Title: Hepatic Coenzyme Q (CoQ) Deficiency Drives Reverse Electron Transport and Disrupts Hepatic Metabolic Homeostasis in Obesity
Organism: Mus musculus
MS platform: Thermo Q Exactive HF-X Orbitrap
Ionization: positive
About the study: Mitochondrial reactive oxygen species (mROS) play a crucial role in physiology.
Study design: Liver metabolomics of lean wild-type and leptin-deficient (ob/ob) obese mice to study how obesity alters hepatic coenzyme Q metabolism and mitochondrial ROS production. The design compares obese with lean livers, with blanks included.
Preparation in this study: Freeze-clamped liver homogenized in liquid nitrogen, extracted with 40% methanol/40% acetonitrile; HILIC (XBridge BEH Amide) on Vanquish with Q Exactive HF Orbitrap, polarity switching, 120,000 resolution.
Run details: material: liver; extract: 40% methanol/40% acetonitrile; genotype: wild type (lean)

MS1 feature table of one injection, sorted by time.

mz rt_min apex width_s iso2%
299.122 9.56 3.7e4 6 -
283.967 9.56 3.5e4 6 -
305.028 9.56 3.5e4 6 -
336.140 9.56 2.0e4 8 -
299.932 9.56 2.0e4 6 -
212.069 9.56 2.0e4 9 -
185.991 9.59 1.6e5 9 -
112.051 9.59 1.1e5 11 -
120.967 9.59 7.1e4 9 -
207.973 9.59 5.6e4 9 -
221.000 9.59 4.4e4 8 -
305.949 9.59 4.2e4 8 -
327.009 9.59 3.3e4 9 -
272.172 9.59 2.7e4 12 -
124.938 9.59 1.9e4 22 -
397.103 9.61 2.7e4 6 -
617.053 9.61 2.2e4 9 -
631.150 9.64 1.2e5 7 -
216.040 9.64 9.7e4 8 -
96.081 9.64 4.4e4 14 -
192.051 9.64 4.3e4 7 -
112.076 9.64 1.6e4 20 -
112.087 9.67 1.8e4 72 -
152.057 9.70 1.3e5 8 -
136.074 9.70 3.7e4 42 -
386.048 9.72 8.7e4 6 -
191.011 9.72 3.0e4 6 -
335.064 9.72 1.8e4 6 -
313.030 9.75 1.8e5 6 -
140.995 9.75 7.8e4 8 -
335.012 9.75 5.8e4 6 -
291.048 9.75 4.5e4 8 -
139.039 9.75 4.5e4 6 -
255.027 9.75 3.1e4 6 -
283.019 9.77 1.9e5 9 -
109.029 9.77 8.4e4 9 -
305.001 9.77 6.5e4 9 -
225.016 9.77 6.5e4 8 -
127.039 9.77 2.7e4 6 -
251.070 9.80 5.0e4 9 -
479.151 9.80 4.5e4 9 -
214.048 9.82 8.6e4 7 -
340.081 9.82 7.1e4 10 -
436.143 9.82 3.6e4 7 -
116.071 9.82 3.5e4 14 -
230.086 9.82 3.0e4 7 -
253.118 9.82 2.7e4 4 -
316.979 9.82 2.3e4 28 -
359.026 9.82 2.0e4 9 -
144.928 9.82 1.8e4 14 -
251.056 9.82 1.6e4 21 -
281.049 9.85 1.9e5 16 -
271.040 9.85 5.7e4 7 -
240.001 9.85 3.4e4 11 -
272.039 9.85 2.5e4 6 -
297.022 9.85 2.4e4 13 -
240.998 9.85 2.4e4 13 -
260.049 9.87 1.5e5 10 -
450.158 9.87 9.6e4 10 -
261.048 9.87 7.0e4 11 -
521.089 9.87 5.0e4 12 -
145.046 9.87 4.0e4 15 -
472.001 9.87 3.1e4 18 -
282.048 9.87 2.2e4 16 -
266.106 9.87 2.0e4 13 -
450.019 9.90 1.6e5 13 -
198.089 9.90 1.5e5 10 -
519.091 9.90 1.2e5 12 -
145.013 9.90 1.1e5 11 -
337.143 9.90 5.6e4 22 -
258.110 9.90 5.1e4 11 -
712.020 9.90 4.9e4 11 -
223.045 9.90 3.7e4 14 -
122.981 9.90 2.5e4 30 -
303.048 9.90 2.5e4 7 -
734.003 9.90 2.4e4 15 -
465.984 9.90 1.9e4 7 -
772.049 9.90 1.9e4 8 -
122.964 9.90 1.8e4 6 -
323.018 9.90 1.8e4 7 -
140.107 9.90 1.6e4 243 -
307.083 9.92 1.7e5 10 -
635.142 9.92 1.2e5 11 -
678.067 9.92 1.1e5 10 -
670.079 9.92 8.6e4 14 -
233.994 9.92 7.2e4 10 -
147.013 9.92 6.5e4 14 -
192.967 9.92 4.8e4 11 -
112.113 9.92 4.2e4 10 -
164.991 9.92 3.9e4 48 -
235.992 9.92 3.1e4 13 -
196.074 9.92 2.6e4 10 -
120.012 9.92 2.2e4 16 -
740.020 9.92 2.0e4 25 -
105.974 9.92 2.0e4 11 -
195.173 9.92 1.9e4 160 -
700.050 9.92 1.9e4 8 -
240.056 9.94 1.7e5 44 45
147.978 9.94 1.4e5 24 -
164.007 9.94 5.9e4 28 -
